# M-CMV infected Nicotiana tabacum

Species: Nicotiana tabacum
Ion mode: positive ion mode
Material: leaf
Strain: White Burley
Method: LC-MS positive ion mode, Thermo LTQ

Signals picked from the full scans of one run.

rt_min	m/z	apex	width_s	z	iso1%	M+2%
2.79	260.0	2.0e4	2	-	-	-
2.79	422.8	2.0e4	3	-	-	-
2.79	387.2	1.8e4	4	-	-	-
2.79	501.2	1.7e4	2	-	-	-
2.79	378.4	1.5e4	3	-	-	-
2.79	154.1	1.4e4	4	-	-	-
2.79	419.3	1.4e4	2	-	-	-
2.79	620.1	1.4e4	2	-	-	-
2.79	480.5	1.3e4	2	-	-	-
2.79	477.4	6.1e4	2	-	-	-
2.79	350.5	5.3e4	3	-	-	-
2.79	640.6	3.5e4	4	-	-	-
2.79	284.2	3.2e4	3	-	-	-
2.79	441.4	2.0e4	4	-	-	-
2.79	283.2	1.8e4	4	-	-	-
2.79	608.2	1.7e4	3	-	-	-
2.79	584.0	1.6e4	4	-	-	-
2.79	488.3	1.6e4	4	-	-	-
2.79	589.5	1.5e4	5	-	-	-
2.79	689.1	1.5e4	3	-	-	-
2.79	489.3	1.5e4	5	-	-	-
2.79	661.7	1.4e4	3	-	-	-
2.79	362.3	1.3e4	8	-	-	-
2.80	339.2	3.3e4	2	-	-	-
2.80	379.4	2.7e4	2	-	-	-
2.80	440.3	2.4e4	3	-	-	-
2.80	282.2	2.4e4	2	-	-	-
2.80	148.0	2.1e4	12	-	-	-
2.80	497.9	1.7e4	3	-	-	-
2.80	281.4	1.3e4	3	-	-	-
2.80	556.0	1.3e4	3	-	-	-
2.81	405.8	5.7e4	1	-	-	-
2.81	321.0	5.0e4	6	1	20	-
2.81	427.6	4.5e4	4	-	-	-
2.81	358.3	4.4e4	3	-	-	-
2.81	374.3	4.2e4	2	-	-	-
2.81	570.0	2.4e4	2	-	-	-
2.81	578.3	1.8e4	4	-	-	-
2.81	132.1	1.6e4	26	-	-	-
2.81	725.2	1.6e4	5	-	-	-
2.81	354.1	1.5e4	3	-	-	-
2.81	537.5	1.3e4	2	-	-	-
2.82	424.2	5.6e4	2	-	-	-
2.82	353.1	3.7e4	2	-	-	-
2.82	429.3	3.0e4	2	-	-	-
2.82	641.0	3.0e4	3	1	27	-
2.82	291.0	2.9e4	3	-	-	-
2.82	588.0	2.7e4	2	-	-	-
2.82	119.0	2.2e4	11	-	-	-
2.82	867.5	1.7e4	2	-	-	-
2.82	184.1	3.7e4	9	-	-	-
2.82	375.3	2.5e4	2	-	-	-
2.82	176.1	2.3e4	11	-	-	-
2.82	191.1	2.0e4	4	-	-	-
2.82	404.4	1.8e4	3	-	-	-
2.82	442.2	1.7e4	2	-	-	-
2.82	272.2	1.6e4	5	-	-	-
2.82	324.2	1.3e4	4	-	-	-
2.82	473.1	1.3e4	3	-	-	-
2.83	175.1	4.9e4	2	-	-	-
2.83	271.1	2.9e4	3	-	-	-
2.83	167.0	2.3e4	12	-	-	-
2.83	455.3	1.5e4	3	-	-	-
2.84	174.1	4.4e4	3	-	-	-
2.84	317.3	3.0e4	2	-	-	-
2.84	454.4	2.8e4	1	-	-	-
2.84	214.2	2.7e4	7	-	-	-
2.84	311.4	2.3e4	4	-	-	-
2.84	983.6	1.4e4	2	-	-	-
2.84	347.9	1.4e4	3	-	-	-
2.84	398.1	5.8e4	3	1	36	-
2.84	295.9	4.5e4	5	-	-	-
2.84	302.2	3.3e4	2	-	-	-
2.84	434.1	3.0e4	4	1	28	-
2.84	496.5	2.7e4	2	1	53	-
2.84	318.1	2.4e4	3	-	-	-
2.84	294.7	2.1e4	3	-	-	-
2.84	423.4	1.7e4	7	-	-	-
2.84	403.3	1.6e4	2	-	-	-
2.84	451.3	1.4e4	1	-	-	-
2.84	325.1	1.4e4	2	-	-	-
2.84	323.4	1.3e4	3	-	-	-
2.85	257.2	6.4e4	2	1	29	-
2.85	298.1	1.4e4	4	-	-	-
2.86	425.3	3.8e4	2	-	-	-
2.86	341.4	2.5e4	2	1	36	-
2.87	340.3	5.3e4	2	-	-	-
2.87	339.3	4.3e4	2	-	-	-
2.87	355.2	1.7e4	3	-	-	-
2.87	245.2	1.6e4	5	-	-	-
2.87	359.2	1.5e4	4	-	-	-
2.88	562.9	3.1e4	2	-	-	-
2.88	356.0	3.1e4	3	1	32	-
2.88	295.4	3.0e4	7	-	-	-
2.88	337.2	2.5e4	3	-	-	-
2.88	361.3	1.4e4	4	-	-	-
2.89	287.3	4.1e4	3	-	-	-
2.89	286.1	3.7e4	2	-	-	-
2.89	373.3	2.4e4	2	-	-	-
2.89	411.3	1.9e4	2	-	-	-
2.89	505.0	1.5e4	4	-	-	-
2.89	381.3	1.3e4	3	-	-	-
2.89	178.1	3.2e4	2	-	-	-
2.89	368.2	2.1e4	2	-	-	-
2.89	553.2	1.9e4	2	-	-	-
2.89	348.3	1.3e4	3	-	-	-
2.90	209.2	5.7e4	2	-	-	-
2.90	218.1	3.5e4	7	-	-	-
2.90	227.1	2.8e4	3	-	-	-
2.90	311.4	2.7e4	3	-	-	-
2.90	421.2	2.4e4	2	1	40	-
2.90	395.3	1.8e4	5	-	-	-
2.90	179.2	1.7e4	7	-	-	-
2.90	244.1	1.5e4	3	-	-	-
2.90	866.9	1.5e4	3	-	-	-
2.90	325.2	1.3e4	2	-	-	-
2.91	219.2	6.9e4	2	-	-	-
2.91	705.4	6.8e4	2	-	-	-
2.91	166.0	5.5e4	3	-	-	-
2.91	317.2	4.3e4	2	-	-	-
2.91	230.0	2.6e4	2	-	-	-
2.91	149.1	2.4e4	7	-	-	-
2.91	220.1	2.2e4	4	-	-	-
2.91	122.1	1.8e4	14	-	-	-
2.91	235.1	1.8e4	3	-	-	-
2.91	326.2	1.5e4	2	-	-	-
2.91	284.4	1.4e4	2	-	-	-
2.91	229.2	1.4e4	8	-	-	-
2.91	707.5	1.4e4	2	-	-	-
2.91	358.7	1.3e4	2	-	-	-
2.91	195.1	5.0e4	6	-	-	-
2.91	416.3	2.7e4	2	1	36	-
2.91	321.2	2.7e4	2	-	-	-
2.91	405.6	2.4e4	4	-	-	-
2.91	114.1	1.9e4	25	-	-	-
2.91	243.2	1.8e4	4	-	-	-
2.91	322.1	1.3e4	2	-	-	-
2.92	217.1	6.0e4	2	-	-	-
2.92	660.1	4.0e4	4	-	-	-
2.92	85.1	3.2e4	11	-	-	-
2.92	338.1	2.6e4	3	-	-	-
2.92	672.8	1.6e4	7	-	-	-
2.92	276.1	1.5e4	3	-	-	-
2.92	343.3	1.3e4	5	-	-	-
2.93	239.3	1.6e4	6	-	-	-
2.94	659.4	6.1e4	4	1	31	17
2.94	578.4	1.9e4	4	-	-	-
2.94	240.2	1.7e4	4	-	-	-
2.94	659.1	4.6e4	4	-	-	-
2.94	392.3	2.1e4	4	-	-	-
2.94	433.9	1.3e4	4	-	-	-
2.95	360.3	2.9e4	2	-	-	-
2.95	670.7	1.9e4	4	-	-	-
2.96	262.7	6.8e4	2	1	17	-
2.96	365.2	3.6e4	3	1	36	-
2.96	182.9	2.9e4	3	-	-	-
2.96	400.4	2.4e4	5	-	-	-
2.96	667.8	2.2e4	9	-	-	-
2.96	667.5	2.0e4	5	-	-	-
2.96	460.4	1.8e4	2	-	-	-
2.96	690.2	1.5e4	4	-	-	-
2.96	270.2	1.4e4	6	-	-	-
2.96	480.3	1.4e4	4	-	-	-
2.96	415.4	1.3e4	3	-	-	-
2.97	399.3	4.9e4	3	-	-	-
2.97	528.3	2.1e4	2	-	-	-
2.97	391.3	4.6e4	12	-	-	-
2.97	359.3	3.1e4	3	-	-	-
2.97	505.1	1.4e4	2	-	-	-
2.97	461.2	1.4e4	5	-	-	-
2.97	155.1	1.3e4	19	-	-	-
2.98	782.4	2.0e4	6	-	-	-
2.98	590.1	1.9e4	3	-	-	-
2.98	316.3	1.4e4	4	-	-	-
2.99	276.7	4.1e4	3	-	-	-
2.99	510.6	3.0e4	2	-	-	-
2.99	238.2	2.6e4	2	-	-	-
2.99	317.2	2.5e4	2	-	-	-
2.99	431.3	2.5e4	3	-	-	-
2.99	629.0	2.4e4	2	-	-	-
2.99	484.1	2.1e4	3	-	-	-
2.99	522.6	2.0e4	7	-	-	-
2.99	588.0	1.7e4	2	-	-	-
2.99	381.4	1.5e4	2	-	-	-
2.99	462.2	1.4e4	3	-	-	-
2.99	731.5	1.4e4	2	-	-	-
2.99	789.0	1.3e4	3	-	-	-
2.99	781.4	1.3e4	4	-	-	-
2.99	602.0	1.3e4	5	-	-	-
2.99	277.4	6.6e4	2	-	-	-
2.99	486.1	5.5e4	2	-	-	-
2.99	231.2	5.2e4	2	-	-	-
2.99	730.0	4.4e4	2	1	31	-
2.99	521.9	3.7e4	3	-	-	-
2.99	523.1	2.9e4	3	-	-	-
2.99	473.5	2.7e4	2	-	-	-
2.99	376.8	2.7e4	2	-	-	-
2.99	274.2	2.7e4	3	-	-	-
2.99	482.5	2.5e4	2	-	-	-
2.99	328.1	2.1e4	4	-	-	-
2.99	504.5	2.0e4	3	-	-	-
2.99	494.1	1.9e4	3	-	-	-
2.99	654.0	1.9e4	4	-	-	-
2.99	430.1	1.9e4	4	-	-	-
2.99	785.2	1.8e4	2	-	-	-
2.99	369.3	1.8e4	4	-	-	-
2.99	511.9	1.8e4	4	-	-	-
2.99	798.0	1.7e4	2	-	-	-
2.99	597.3	1.6e4	2	-	-	-
2.99	576.4	1.5e4	3	-	-	-
2.99	82.2	1.4e4	3	-	-	-
3.00	374.4	5.7e4	2	-	-	-
3.00	626.9	4.9e4	2	-	-	-
3.00	523.8	2.6e4	2	-	-	-
3.00	509.4	2.3e4	2	-	-	-
3.00	288.2	2.1e4	4	-	-	-
3.00	578.1	2.0e4	4	-	-	-
3.00	346.2	1.5e4	5	-	-	-
3.00	635.8	1.4e4	3	-	-	-
3.00	595.0	1.4e4	4	-	-	-
3.00	685.1	1.3e4	3	-	-	-
3.00	575.1	1.3e4	2	-	-	-
3.00	512.6	1.3e4	2	-	-	-
3.00	377.9	1.3e4	3	-	-	-
3.01	630.1	6.6e4	2	1	41	-
3.01	632.1	5.2e4	2	1	57	-
3.01	157.2	2.1e4	3	-	-	-
3.01	286.2	1.6e4	12	-	-	-
3.01	574.1	1.3e4	3	-	-	-
3.01	403.7	6.0e4	3	-	-	-
3.01	216.1	4.7e4	2	-	-	-
3.01	469.4	2.1e4	2	1	37	-
3.02	464.3	4.2e4	2	-	-	-
3.02	440.0	1.3e4	2	-	-	-
3.03	413.4	4.4e4	3	-	-	-
3.03	215.0	4.3e4	3	-	-	-
3.03	394.2	1.5e4	3	-	-	-
3.03	535.5	1.4e4	4	-	-	-
3.03	500.3	1.3e4	3	-	-	-
3.03	391.2	6.3e4	11	-	-	-
3.03	280.1	5.9e4	13	-	-	-
3.03	414.2	5.8e4	1	-	-	-
3.03	142.1	5.5e4	2	-	-	-
3.03	212.2	4.7e4	4	-	-	-
3.03	415.1	4.6e4	2	-	-	-
3.03	392.1	4.4e4	14	-	-	-
3.03	553.3	4.3e4	3	-	-	-
3.03	433.3	4.1e4	3	-	-	-
3.03	559.4	3.9e4	3	1	32	-
3.03	483.1	3.8e4	2	-	-	-
3.03	313.3	2.5e4	3	-	-	-
3.03	393.1	2.3e4	2	-	-	-
3.03	505.4	2.2e4	3	1	30	24
3.03	143.1	1.8e4	19	-	-	-
3.03	537.0	1.7e4	2	-	-	-
3.03	350.2	1.7e4	1	-	-	-
3.03	283.3	1.5e4	4	-	-	-
3.03	312.1	1.3e4	5	-	-	-
3.04	553.9	6.2e4	3	1	27	12
3.04	281.2	2.0e4	4	-	-	-
3.04	608.1	1.8e4	2	1	57	-
3.04	462.6	1.7e4	11	-	-	-
3.04	601.3	1.5e4	3	-	-	-
3.04	228.2	1.4e4	3	-	-	-
3.05	605.7	4.9e4	4	-	-	-
3.05	799.3	4.4e4	2	1	42	-
3.05	295.9	4.0e4	10	-	-	-
3.05	389.1	2.9e4	3	-	-	-
3.05	260.1	2.8e4	2	-	-	-
3.05	403.2	2.2e4	5	-	-	-
3.05	227.1	2.1e4	3	-	-	-
3.05	343.3	2.0e4	2	-	-	-
3.05	473.0	1.5e4	4	-	-	-
3.05	270.2	1.4e4	2	-	-	-
3.05	626.5	1.4e4	3	-	-	-
3.06	442.2	1.8e4	2	-	-	-
3.06	586.1	1.8e4	3	-	-	-
3.06	321.1	1.6e4	5	-	-	-
3.06	330.1	1.5e4	8	-	-	-
3.06	358.6	1.3e4	3	-	-	-
3.07	443.5	4.4e4	2	-	-	-
3.07	256.2	2.4e4	2	-	-	-
3.07	138.1	2.1e4	7	-	-	-
3.07	352.3	1.8e4	8	-	-	-
3.07	509.4	1.4e4	3	-	-	-
3.08	375.3	3.2e4	2	-	-	-
3.08	493.2	1.4e4	3	-	-	-
3.08	258.1	1.4e4	6	-	-	-
3.08	162.1	4.6e4	4	-	-	-
3.08	492.2	2.4e4	2	-	-	-
3.08	262.1	1.8e4	3	-	-	-
3.08	307.3	1.6e4	2	-	-	-
3.09	220.2	3.5e4	2	-	-	-
3.09	497.4	3.4e4	2	-	-	-
3.09	496.4	3.3e4	2	-	-	-
3.09	496.0	1.6e4	4	-	-	-
3.10	195.0	4.1e4	4	-	-	-
3.10	292.3	1.5e4	8	-	-	-
3.11	736.7	3.4e4	3	-	-	-
3.11	86.3	3.3e4	11	-	-	-
3.11	489.4	2.1e4	4	-	-	-
3.11	483.6	2.0e4	5	-	-	-
3.11	482.3	1.7e4	4	-	-	-
3.11	294.2	1.4e4	3	-	-	-
3.11	466.6	1.4e4	5	-	-	-
3.12	736.2	5.1e4	4	-	-	-
3.12	218.1	4.7e4	2	-	-	-
3.12	432.1	4.4e4	1	-	-	-
3.12	295.3	4.1e4	7	-	-	-
3.12	266.2	3.9e4	2	-	-	-
3.12	90.1	3.8e4	47	-	-	-
3.12	278.5	3.3e4	6	-	-	-
3.12	85.0	2.9e4	13	-	-	-
3.12	183.1	2.7e4	5	-	-	-
3.12	223.1	2.2e4	2	-	-	-
3.12	743.5	1.6e4	3	1	73	-
3.12	239.1	1.4e4	4	-	-	-
3.12	230.2	1.4e4	13	-	-	-
3.12	177.1	1.3e4	13	-	-	-
3.12	768.3	1.3e4	2	-	-	-
3.12	498.5	4.6e4	2	1	29	-
3.12	668.6	1.4e4	4	-	-	-
3.13	347.4	4.0e4	2	-	-	-
3.13	297.1	1.6e4	11	-	-	-
3.14	346.3	4.7e4	2	-	-	-
3.14	510.2	1.5e4	5	-	-	-
3.14	695.2	1.3e4	2	-	-	-
3.14	202.1	3.5e4	13	-	-	-
3.14	282.3	2.3e4	2	-	-	-
3.14	442.3	2.3e4	3	-	-	-
3.14	484.0	1.8e4	5	-	-	-
3.14	367.6	1.8e4	4	-	-	-
3.14	443.3	1.6e4	2	-	-	-
3.14	127.1	1.6e4	13	-	-	-
3.14	376.2	1.3e4	4	-	-	-
3.15	536.4	6.3e4	4	-	-	-
3.15	257.1	2.4e4	2	-	-	-
3.15	519.2	1.8e4	2	1	46	-
3.15	329.3	1.6e4	11	-	-	-
3.15	412.4	1.3e4	2	-	-	-
3.16	340.2	5.6e4	3	1	15	-
3.16	552.9	4.1e4	2	-	-	-
3.16	356.0	4.0e4	2	1	39	-
3.16	345.3	1.6e4	3	-	-	-
3.16	431.5	1.5e4	5	-	-	-
3.17	144.1	1.5e4	25	-	-	-
3.17	349.3	1.4e4	4	-	-	-
3.17	117.1	1.3e4	10	-	-	-
3.18	238.3	3.7e4	3	-	-	-
3.18	578.7	1.5e4	5	-	-	-
3.18	400.3	4.5e4	3	-	-	-
3.18	215.1	2.6e4	3	-	-	-
3.18	374.3	1.9e4	2	-	-	-
3.18	321.3	1.4e4	3	-	-	-
3.18	504.4	1.3e4	2	-	-	-
3.18	671.8	1.3e4	3	-	-	-
3.18	315.2	1.3e4	3	-	-	-
3.19	554.1	6.1e4	2	1	27	-
3.20	318.2	3.7e4	2	-	-	-
3.20	323.2	2.6e4	2	-	-	-
3.20	324.3	2.2e4	3	-	-	-
3.20	671.4	1.8e4	3	-	-	-
3.20	654.4	1.7e4	2	1	58	-
3.20	115.1	1.6e4	11	-	-	-
3.20	260.2	6.0e4	2	-	-	-
3.20	710.5	3.9e4	2	-	-	-
3.20	437.3	3.1e4	2	-	-	-
3.20	261.3	1.9e4	2	-	-	-
3.20	433.2	1.7e4	2	-	-	-
3.21	262.2	1.8e4	3	-	-	-
3.22	538.1	7.0e4	2	-	-	-
3.22	454.3	6.1e4	3	-	-	-
3.22	687.7	2.2e4	3	-	-	-
3.22	477.3	1.7e4	2	-	-	-
3.22	379.2	1.6e4	6	-	-	-
3.22	378.5	1.4e4	5	-	-	-
3.22	461.1	1.3e4	7	-	-	-
3.22	719.9	1.3e4	3	-	-	-
3.22	298.1	4.8e4	2	-	-	-
3.22	720.8	3.1e4	2	1	74	-
3.22	299.3	2.9e4	3	-	-	-
3.22	659.5	2.6e4	3	-	-	-
3.22	757.2	2.4e4	3	-	-	-
3.22	156.1	1.8e4	2	-	-	-
3.22	496.5	1.8e4	3	-	-	-
3.22	490.4	1.7e4	4	-	-	-
3.22	802.2	1.6e4	2	1	59	-
3.22	742.6	1.5e4	3	1	62	-
3.23	484.0	3.0e4	3	-	-	-
3.23	303.4	2.2e4	4	-	-	-
3.23	300.2	2.0e4	5	-	-	-
3.23	511.5	1.9e4	4	-	-	-
3.23	686.7	1.4e4	6	-	-	-
3.24	422.0	2.1e4	5	-	-	-
3.24	872.1	1.5e4	3	-	-	-
3.25	397.1	4.1e4	1	-	-	-
3.25	375.2	2.1e4	2	-	-	-
3.25	359.2	2.0e4	3	-	-	-
3.25	396.4	1.8e4	3	-	-	-
3.25	346.2	1.7e4	5	-	-	-
